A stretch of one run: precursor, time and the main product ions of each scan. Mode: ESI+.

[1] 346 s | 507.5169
# m/z  norm. int. %
217.1331  85
218.1362  10
245.1283  100
246.1311  29
263.1388  34
264.1428  4
360.1911  25
361.1930  5
392.1953  22
393.1999  11
501.5520  4
501.8810  4
502.2142  6
503.2155  4

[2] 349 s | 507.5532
# m/z  norm. int. %
217.1335  82
218.1367  14
245.1286  100
246.1323  18
263.1389  27
264.1414  6
360.1915  27
361.1954  5
392.1953  22
393.1981  9
501.2221  3
501.5515  5
502.2196  3

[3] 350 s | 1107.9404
# m/z  norm. int. %
163.0603  12
321.0788  14
339.0930  12
381.3142  16
403.3329  14
421.3462  67
422.3497  25
423.3564  13
439.3555  100
440.3593  31
457.3672  23
458.3713  11
571.3973  13
597.3747  20

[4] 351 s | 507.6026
# m/z  norm. int. %
217.1334  66
218.1358  10
245.1288  100
246.1303  16
263.1393  33
264.1405  5
285.0755  4
360.1912  28
361.1947  4
362.1957  4
392.1963  25
393.1986  7
457.2495  4
502.2153  9

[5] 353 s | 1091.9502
# m/z  norm. int. %
381.3136  11
421.3453  61
422.3491  21
423.3586  13
439.3554  100
440.3585  28
457.3660  26
506.2184  21
506.5536  20
506.8878  29
507.2216  19
553.3853  10
615.3856  10
759.8271  11

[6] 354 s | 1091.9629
# m/z  norm. int. %
285.0729  10
421.3456  59
422.3485  22
439.3552  100
440.3594  28
457.3654  17
506.2193  28
506.5539  17
506.8859  25
507.2207  20
507.5539  9
615.3874  12
758.8255  11
759.8253  11

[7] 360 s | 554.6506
# m/z  norm. int. %
199.1810  29
213.1592  12
227.1751  100
228.1785  18
229.1548  23
326.2431  66
327.2476  11
439.3246  9
500.8896  22
501.2239  19
501.5547  18
501.8907  17
502.2186  14
502.5652  8

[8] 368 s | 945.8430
# m/z  norm. int. %
421.3453  70
422.3483  26
439.3555  100
440.3592  48
457.3665  26
506.2195  58
506.5552  36
506.8869  66
507.2206  37
507.5542  20
758.8265  19
759.3260  19
759.8273  20
760.3297  19

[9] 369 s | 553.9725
# m/z  norm. int. %
176.1075  33
215.1397  34
221.1282  95
227.1138  100
228.1163  24
231.1127  44
243.1336  45
249.1226  59
267.1077  26
338.1448  24
344.1966  30
356.1561  26
390.2010  31
469.2410  26

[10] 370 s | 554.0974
# m/z  norm. int. %
215.1388  30
221.1282  69
227.1134  100
231.1125  45
243.1332  44
249.1229  63
267.1086  27
338.1456  28
356.1555  48
390.2028  39
469.2387  30
506.2201  24
506.5543  29
506.8879  28

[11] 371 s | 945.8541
# m/z  norm. int. %
381.3148  11
403.3329  8
421.3446  57
422.3486  28
423.3632  12
424.3648  8
439.3552  100
440.3591  34
441.3648  8
457.3656  20
458.3671  10
597.3765  10
598.3798  9
858.4296  14

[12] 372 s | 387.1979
# m/z  norm. int. %
387.1982  100

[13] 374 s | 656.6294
# m/z  norm. int. %
215.1402  31
221.1288  38
231.1119  74
243.1336  80
249.1230  78
277.1177  68
295.1287  33
344.1949  100
345.1983  23
362.2070  29
408.2125  27
463.2542  17
491.2485  37
492.2511  17

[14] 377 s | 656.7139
# m/z  norm. int. %
215.1389  41
221.1287  40
231.1128  77
243.1332  78
249.1232  87
277.1182  69
295.1278  32
344.1955  100
345.1980  26
362.2065  28
408.2105  32
463.2538  17
491.2485  46
506.8914  18

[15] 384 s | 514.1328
# m/z  norm. int. %
188.0704  58
199.1799  42
205.0975  59
227.1754  100
238.1184  32
256.1285  62
276.1347  58
298.2121  90
299.2141  21
327.2020  47
355.1967  58
369.2862  18
426.2337  38
468.2797  17

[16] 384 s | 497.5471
# m/z  norm. int. %
219.2104  81
229.1806  36
237.2213  100
238.2247  23
241.1794  10
243.1955  20
255.2313  59
256.2343  9
259.1895  11
311.2563  66
312.2594  17
329.2680  60
330.2707  24
347.2789  11

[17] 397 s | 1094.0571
# m/z  norm. int. %
239.0920  38
253.1067  33
257.1024  20
271.1168  94
272.1219  17
289.1273  42
293.1229  19
307.1382  46
307.1744  15
321.1527  100
417.1759  16
431.1897  16
453.1948  31
535.8168  19

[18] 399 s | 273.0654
# m/z  norm. int. %
197.0589  4
215.0705  15
216.0734  4
243.0642  21
244.0695  4
253.0494  6
271.0602  100
273.0652  7

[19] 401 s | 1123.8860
# m/z  norm. int. %
161.0814  7
271.1167  23
321.1544  100
321.1892  25
322.1586  16
323.1334  57
324.1348  16
423.3578  7
483.2063  15
604.3056  12
604.6415  15
604.9717  9
605.3098  7
766.0607  7

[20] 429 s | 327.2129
# m/z  norm. int. %
208.9848  8
209.9910  10
210.9936  6
237.0135  6
249.0155  6
291.0615  100
292.0651  26
293.0584  9
309.0723  10
310.0778  5
327.2146  8

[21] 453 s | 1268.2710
# m/z  norm. int. %
253.1082  10
257.1006  10
271.1180  44
289.1279  21
307.1380  32
321.1534  100
321.1902  33
322.1570  20
337.1489  10
399.1632  8
431.1899  20
467.2097  12
481.2652  8
1222.0066  8

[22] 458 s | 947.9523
# m/z  norm. int. %
161.1168  13
245.1022  12
253.1073  30
253.1438  9
257.1030  12
271.1168  73
272.1204  14
289.1279  32
303.1424  9
307.1376  38
321.1545  100
321.1908  41
322.1564  13
431.1912  11

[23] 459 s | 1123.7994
# m/z  norm. int. %
171.1389  18
239.0910  30
253.1069  34
257.1021  31
271.1169  92
272.1208  19
289.1285  26
307.1378  39
321.1539  100
322.1560  19
337.1476  17
337.1850  22
431.1909  17
453.1956  35

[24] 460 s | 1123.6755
# m/z  norm. int. %
171.1389  18
239.0917  15
253.1070  25
257.1025  26
271.1174  76
287.1130  19
289.1287  31
307.1390  52
321.1538  100
321.1895  18
322.1571  21
337.1489  60
337.1843  16
957.5044  20

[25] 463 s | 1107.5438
# m/z  norm. int. %
253.1074  21
257.1024  16
271.1177  50
289.1259  20
293.1224  10
303.1432  11
307.1390  37
321.1546  100
321.1909  45
322.1581  23
322.1943  9
381.1578  9
431.1916  11
467.2124  9

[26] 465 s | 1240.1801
# m/z  norm. int. %
253.1071  13
257.1023  7
271.1179  34
289.1279  12
293.1230  6
307.1388  25
321.1548  100
321.1907  28
322.1578  14
431.1902  10
439.1807  22
467.2119  12
481.2276  6
481.2635  6

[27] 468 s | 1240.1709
# m/z  norm. int. %
253.1068  12
257.1014  9
271.1179  39
272.1206  7
275.1127  8
289.1277  12
307.1384  28
321.1547  100
321.1903  34
322.1574  15
431.1906  11
439.1801  21
467.2114  15
481.2632  7

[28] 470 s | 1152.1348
# m/z  norm. int. %
171.1381  17
189.1481  10
255.0877  5
271.1176  16
281.1749  6
289.1284  9
303.1417  8
321.1539  100
322.1573  18
323.1334  67
324.1375  13
349.2214  24
350.2249  5
483.2051  18

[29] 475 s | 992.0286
# m/z  norm. int. %
171.1378  47
189.1483  19
259.1167  9
271.1172  28
273.0957  10
281.1758  9
289.1294  8
321.1541  100
322.1581  19
323.1326  79
324.1369  17
349.2195  26
350.2245  9
483.2024  9

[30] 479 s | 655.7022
# m/z  norm. int. %
161.0808  15
171.1389  78
172.1409  14
177.0757  12
189.1483  22
209.0800  27
239.0914  33
253.1068  66
257.1016  47
271.1179  100
272.1216  19
289.1282  37
307.1382  58
321.1529  15

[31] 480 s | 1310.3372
# m/z  norm. int. %
171.1384  26
253.1068  47
257.1021  23
271.1176  100
289.1281  20
307.1387  86
321.1549  37
335.2070  34
349.2218  57
417.1755  19
431.1916  25
453.1957  57
467.2117  19
495.2785  21

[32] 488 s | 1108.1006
# m/z  norm. int. %
239.0909  5
245.1021  9
253.1073  19
257.1026  5
271.1176  46
272.1212  7
289.1288  21
307.1383  28
321.1545  100
321.1901  27
322.1577  18
322.1941  6
431.1907  8
467.2106  8

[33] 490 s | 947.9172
# m/z  norm. int. %
239.0907  11
245.1019  24
253.1064  29
257.1002  17
271.1173  57
272.1209  17
289.1285  25
307.1383  38
321.1539  100
321.1900  38
322.1594  14
322.1927  9
431.1898  11
467.2097  10

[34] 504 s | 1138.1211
# m/z  norm. int. %
171.1385  27
189.1486  25
239.0945  17
253.1061  29
257.1009  25
271.1164  82
289.1282  35
307.1386  81
321.1533  75
322.1584  18
323.1330  100
349.2218  68
469.1914  16
483.2054  19

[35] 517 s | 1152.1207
# m/z  norm. int. %
171.1386  28
189.1480  23
253.1079  26
271.1168  48
289.1276  20
307.1379  32
321.1541  100
322.1571  20
323.1335  21
337.1491  50
349.2213  51
447.1850  12
815.4235  14
853.3898  14

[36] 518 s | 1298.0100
# m/z  norm. int. %
171.1381  10
189.1484  12
253.1064  11
271.1173  40
281.1746  8
289.1278  12
307.1387  26
321.1542  100
322.1573  21
349.2214  40
350.2244  9
431.1891  11
467.2105  12
509.2935  7

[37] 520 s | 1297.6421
# m/z  norm. int. %
171.1378  12
189.1486  11
253.1060  14
271.1172  47
289.1277  14
307.1384  23
321.1542  100
322.1579  18
349.2215  44
350.2246  10
431.1911  12
467.2090  9
481.2267  9
1295.6527  10

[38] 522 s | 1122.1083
# m/z  norm. int. %
171.1381  32
189.1484  17
239.0901  11
245.1027  13
253.1080  25
257.1020  14
271.1172  67
272.1224  12
289.1273  26
307.1382  46
321.1537  100
322.1577  16
349.2216  35
467.2108  12

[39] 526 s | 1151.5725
# m/z  norm. int. %
171.1381  33
189.1490  21
253.1071  26
271.1176  74
272.1208  13
287.1126  35
289.1276  16
307.1390  39
321.1542  100
322.1584  16
337.1491  57
349.2229  43
447.1837  17
467.2109  14

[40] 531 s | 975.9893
# m/z  norm. int. %
171.1374  26
189.1488  11
253.1084  23
257.1034  20
271.1174  38
289.1277  18
307.1389  31
321.1550  100
322.1572  21
349.2218  44
350.2258  11
431.1906  12
439.1809  28
467.2103  20

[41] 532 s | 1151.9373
# m/z  norm. int. %
171.1386  32
189.1487  21
253.1071  40
257.1012  14
269.1022  18
271.1183  68
287.1125  17
289.1275  32
307.1385  58
321.1541  100
322.1575  24
337.1494  74
338.1533  15
349.2202  39

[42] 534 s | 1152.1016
# m/z  norm. int. %
171.1383  19
189.1485  17
253.1072  26
257.1026  13
271.1180  65
289.1278  25
307.1384  49
321.1546  100
322.1576  18
337.1490  70
349.2219  53
431.1904  17
439.1822  17
467.2127  14

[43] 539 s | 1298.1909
# m/z  norm. int. %
171.1379  10
189.1488  9
271.1176  15
275.1123  8
289.1283  5
293.1225  11
321.1539  100
322.1575  20
337.1491  60
338.1523  9
349.2216  32
453.1960  8
481.2244  5
497.2213  15

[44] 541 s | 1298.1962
# m/z  norm. int. %
171.1384  8
189.1481  6
257.1015  6
271.1175  16
281.1733  8
321.1540  100
322.1575  20
337.1484  43
338.1527  9
349.2213  33
453.1953  10
497.2205  11
1165.5868  9
1281.6315  8

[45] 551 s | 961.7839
# m/z  norm. int. %
171.1384  24
239.0918  20
253.1069  41
257.1016  27
271.1164  72
289.1272  26
307.1388  27
321.1554  34
349.2206  16
423.3618  100
424.3651  43
441.3719  96
442.3744  28
599.3909  23

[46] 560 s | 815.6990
# m/z  norm. int. %
161.0825  11
171.1383  41
189.1491  14
239.0918  18
245.1024  16
253.1072  38
257.1026  16
271.1172  100
281.1748  14
289.1259  42
303.1413  10
307.1388  23
321.1535  46
399.1659  16

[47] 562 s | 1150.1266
# m/z  norm. int. %
171.1383  18
189.1489  12
253.1077  3
271.1173  23
281.1746  7
285.1336  4
289.1279  5
303.1440  6
321.1546  100
322.1573  15
323.1588  4
349.2219  31
350.2253  7
481.2276  4

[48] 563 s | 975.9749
# m/z  norm. int. %
171.1393  33
189.1488  14
239.0905  8
245.1010  11
253.1073  24
257.1023  10
271.1167  74
272.1205  10
289.1276  28
307.1382  23
321.1546  100
322.1574  19
349.2210  29
431.1897  10

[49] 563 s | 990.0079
# m/z  norm. int. %
161.0815  6
171.1379  29
189.1491  23
271.1180  25
272.1224  6
281.1747  9
282.1779  5
287.1849  6
289.1262  5
303.1437  10
321.1548  100
322.1574  18
331.2156  6
349.2207  26

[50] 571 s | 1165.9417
# m/z  norm. int. %
171.1382  34
189.1494  13
269.1011  8
271.1174  24
281.1728  8
301.1252  8
321.1542  100
322.1579  18
337.1487  55
338.1537  11
349.2221  34
350.2239  11
943.5285  15
944.5278  9

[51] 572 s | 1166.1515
# m/z  norm. int. %
171.1382  27
189.1486  16
269.1007  6
271.1172  18
281.1741  8
301.1273  5
321.1541  100
322.1584  16
323.1602  7
337.1485  52
349.2213  33
350.2262  6
461.2006  5
497.2213  6

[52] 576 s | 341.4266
# m/z  norm. int. %
156.0813  5
158.0607  10
196.1126  13
198.0913  5
200.0701  22
202.0858  6
208.1120  6
217.0969  10
240.1022  5
264.1747  5
268.2060  16
282.1844  9
324.1951  100
325.1991  25

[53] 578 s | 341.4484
# m/z  norm. int. %
158.0605  7
170.0974  4
196.1120  8
198.0912  4
200.0707  15
202.0869  5
217.0970  8
266.1897  4
268.2055  14
280.2057  4
282.1841  7
324.1958  100
325.1988  19
326.2021  4

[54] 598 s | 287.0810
# m/z  norm. int. %
170.0237  7
259.0839  4
287.0810  100

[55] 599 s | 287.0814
# m/z  norm. int. %
170.0249  4
287.0816  100

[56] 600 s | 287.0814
# m/z  norm. int. %
170.0236  8
287.0812  100

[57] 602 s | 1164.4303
# m/z  norm. int. %
199.1691  68
217.1800  47
253.1071  17
257.1040  10
271.1171  58
289.1288  15
307.1382  30
309.2057  10
321.1544  100
322.1551  20
337.1488  12
377.2530  27
431.1902  17
467.2092  10

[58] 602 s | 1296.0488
# m/z  norm. int. %
199.1689  41
217.1796  33
253.1058  12
257.1015  10
271.1175  54
289.1274  14
307.1384  19
321.1541  100
322.1572  19
377.2522  32
431.1898  13
439.1796  36
467.2130  14
481.2285  9

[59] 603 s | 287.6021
# m/z  norm. int. %
244.2641  36
270.2817  100

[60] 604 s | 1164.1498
# m/z  norm. int. %
199.1695  56
217.1795  29
245.1018  7
253.1063  23
257.1031  7
271.1171  32
272.1201  8
289.1281  15
307.1371  14
321.1543  100
322.1565  26
377.2516  19
431.1888  11
467.2092  10

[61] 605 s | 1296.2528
# m/z  norm. int. %
199.1690  17
217.1796  23
253.1071  16
257.1018  13
271.1173  35
275.1106  12
289.1286  14
307.1382  20
321.1536  100
322.1574  15
377.2542  35
403.1574  11
431.1915  11
439.1800  30

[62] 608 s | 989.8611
# m/z  norm. int. %
161.0820  9
171.1384  36
189.1487  30
271.1170  25
281.1729  13
289.1305  7
303.1414  10
321.1531  100
322.1581  24
349.2201  26
350.2241  8
431.1892  10
941.5067  22
942.5114  12

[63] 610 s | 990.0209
# m/z  norm. int. %
161.0799  7
171.1383  38
189.1490  17
217.1071  7
271.1178  34
281.1750  10
289.1293  10
303.1436  9
321.1540  100
322.1567  23
349.2216  27
350.2261  7
829.4415  7
941.5068  10

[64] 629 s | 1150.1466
# m/z  norm. int. %
171.1380  19
172.1405  4
189.1488  15
259.1188  4
271.1179  24
281.1755  7
289.1270  4
303.1435  5
321.1542  100
322.1581  17
349.2217  41
350.2264  8
413.1811  4
481.2296  4

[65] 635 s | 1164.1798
# m/z  norm. int. %
199.1694  57
200.1725  9
217.1799  50
253.1072  24
257.1013  11
271.1171  41
289.1273  18
307.1381  23
309.2057  9
321.1541  100
322.1586  15
377.2519  41
431.1891  9
467.2119  13

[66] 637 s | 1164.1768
# m/z  norm. int. %
199.1693  54
217.1799  47
239.0910  13
253.1078  22
257.1014  10
271.1172  52
289.1273  20
307.1384  29
309.2057  9
321.1542  100
322.1577  20
377.2523  31
431.1895  18
467.2111  9

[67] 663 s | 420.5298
# m/z  norm. int. %
147.1168  6
161.1317  4
173.1319  5
175.1488  15
189.1638  5
201.1640  4
238.1830  4
277.2139  5
285.2238  6
303.2314  100
304.2351  21
305.2379  7
320.2583  9
378.2620  4

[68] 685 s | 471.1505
# m/z  norm. int. %
341.2080  100
342.2102  22
414.2588  17

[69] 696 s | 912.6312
# m/z  norm. int. %
156.1023  6
279.1958  3
301.2163  7
319.2263  35
320.2296  7
430.2942  4
448.3042  40
449.3077  18
470.2868  100
471.2894  17

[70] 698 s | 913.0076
# m/z  norm. int. %
301.2142  7
319.2270  27
320.2296  4
430.2939  7
448.3054  43
449.3080  16
450.3109  3
470.2872  100
471.2897  15

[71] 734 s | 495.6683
# m/z  norm. int. %
181.1006  66
183.1170  42
193.1009  48
195.1175  45
207.1167  59
209.1330  70
221.1332  53
223.1471  64
233.1312  68
235.1477  100
247.1473  64
249.1644  45
259.1474  40
261.1632  60

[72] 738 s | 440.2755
# m/z  norm. int. %
311.1977  15
440.2762  100

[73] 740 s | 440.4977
# m/z  norm. int. %
289.2142  26
311.1968  100
312.1983  43

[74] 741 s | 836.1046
# m/z  norm. int. %
156.1038  5
181.1226  4
263.1983  4
289.2157  100
290.2190  14
291.2249  3
418.2939  25
419.2977  5
440.2781  3

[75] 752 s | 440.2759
# m/z  norm. int. %
311.1982  16
312.2011  4
440.2763  100

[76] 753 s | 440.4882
# m/z  norm. int. %
284.1665  31
311.1983  100

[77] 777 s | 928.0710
# m/z  norm. int. %
156.1020  25
195.1377  19
252.1967  15
277.2155  21
285.2212  16
303.2313  52
304.2322  19
306.2413  15
317.2468  53
335.2585  100
336.2613  21
432.3080  18
446.3254  20
464.3367  40

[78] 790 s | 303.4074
# m/z  norm. int. %
161.1338  43
175.1497  100

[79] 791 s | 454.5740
# m/z  norm. int. %
283.1676  8
284.1614  9
297.1797  12
325.2137  100
326.2155  38
340.2231  9
348.2140  9

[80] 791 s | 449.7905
# m/z  norm. int. %
175.1453  9
177.1304  5
257.2262  6
267.2139  5
301.2127  7
303.2315  100
304.2352  27
325.2135  6
341.1786  21
342.1834  5
359.1891  7

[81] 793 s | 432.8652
# m/z  norm. int. %
147.1178  5
156.1027  5
175.1483  13
303.2324  100
304.2356  21

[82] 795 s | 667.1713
# m/z  norm. int. %
303.2319  11
304.2361  4
341.1761  5
386.7443  4
432.3112  100
433.3144  24
449.3319  3
451.2844  9
451.7853  6
452.2855  6
454.2930  8
470.2565  11
471.2633  4
599.3337  8

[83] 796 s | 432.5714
# m/z  norm. int. %
147.1179  7
156.1037  4
175.1479  13
247.1697  3
303.2321  100
304.2347  27

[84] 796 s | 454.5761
# m/z  norm. int. %
283.1654  10
284.1611  16
303.2318  48
304.2370  12
325.2132  100
326.2151  15
340.2272  14

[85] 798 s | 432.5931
# m/z  norm. int. %
156.1026  9
175.1482  14
195.1379  7
229.1942  9
233.1541  6
263.1974  6
277.2164  7
303.2318  100
304.2359  27

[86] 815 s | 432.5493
# m/z  norm. int. %
156.1017  7
175.1475  14
189.1647  6
195.1390  6
261.1858  6
285.2210  5
303.2312  100
304.2364  31

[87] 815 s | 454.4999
# m/z  norm. int. %
325.2137  100
326.2163  23

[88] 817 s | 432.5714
# m/z  norm. int. %
147.1168  9
156.1031  7
161.1316  5
173.1315  4
175.1486  17
176.1512  6
189.1615  6
195.1396  4
201.1648  4
233.1519  4
267.2097  4
285.2204  4
303.2313  100
304.2350  33

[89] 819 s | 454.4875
# m/z  norm. int. %
325.2128  100
326.2161  24
348.2151  19

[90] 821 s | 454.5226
# m/z  norm. int. %
178.0866  35
325.2146  100

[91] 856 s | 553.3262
# m/z  norm. int. %
535.3163  12
536.3159  6
553.3276  100

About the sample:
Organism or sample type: Sorangium cellulosum
MS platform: maXis 4G
Medium: A medium
Method: SPL-MS2
Extract: culture extract
Strain: So ce38
Title: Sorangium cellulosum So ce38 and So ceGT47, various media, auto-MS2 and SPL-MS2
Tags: myxobacteria, Sorangium cellulosum, SPL-MS2
Repository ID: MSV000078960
